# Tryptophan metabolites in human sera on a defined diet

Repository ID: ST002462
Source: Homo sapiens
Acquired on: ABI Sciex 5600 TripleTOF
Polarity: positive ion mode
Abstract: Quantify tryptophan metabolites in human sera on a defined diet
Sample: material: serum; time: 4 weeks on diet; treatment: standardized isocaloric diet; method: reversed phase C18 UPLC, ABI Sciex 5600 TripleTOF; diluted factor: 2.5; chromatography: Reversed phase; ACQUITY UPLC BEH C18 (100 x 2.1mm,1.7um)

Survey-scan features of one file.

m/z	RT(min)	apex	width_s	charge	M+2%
145.115	1.38	3.4e1	11	-	-
291.103	1.42	6.0e2	18	-	-
371.144	1.42	3.5e2	9	-	-
372.152	1.42	3.0e2	11	-	-
149.038	1.42	3.0e2	41	-	-
154.099	1.42	2.7e2	25	-	-
307.078	1.42	1.7e2	16	-	-
194.137	1.42	1.2e2	25	-	-
168.083	1.42	1.0e2	11	-	-
281.083	1.42	9.8e1	25	-	-
95.093	1.42	9.6e1	39	-	-
175.010	1.42	7.7e1	11	-	-
174.093	1.42	7.2e1	21	-	-
134.120	1.42	7.0e1	11	-	-
163.090	1.42	6.5e1	39	-	-
102.063	1.42	5.5e1	21	-	-
199.188	1.42	5.2e1	11	-	-
176.085	1.46	7.1e1	16	-	-
131.130	1.46	5.8e1	30	-	-
130.134	1.46	3.2e1	37	-	-
100.083	1.50	2.1e2	23	-	-
113.069	1.50	1.6e2	16	-	-
135.128	1.50	1.3e2	14	-	-
158.169	1.50	1.1e2	18	-	-
93.077	1.50	9.4e1	14	-	-
133.040	1.50	9.3e1	16	-	-
131.098	1.50	6.8e1	28	-	-
159.059	1.50	6.8e1	44	-	-
130.095	1.50	6.7e1	23	-	-
182.080	1.50	5.8e1	16	-	-
207.194	1.50	4.6e1	14	-	-
181.071	1.54	1.9e2	14	-	-
100.047	1.54	5.3e1	39	-	-
243.108	1.54	5.1e1	16	-	-
148.947	1.57	3.7e2	51	-	-
198.131	1.57	5.3e1	39	-	-
269.118	1.61	4.3e2	14	-	-
152.071	1.61	3.7e2	14	-	-
225.282	1.61	2.7e2	18	-	-
139.015	1.61	1.9e2	11	-	-
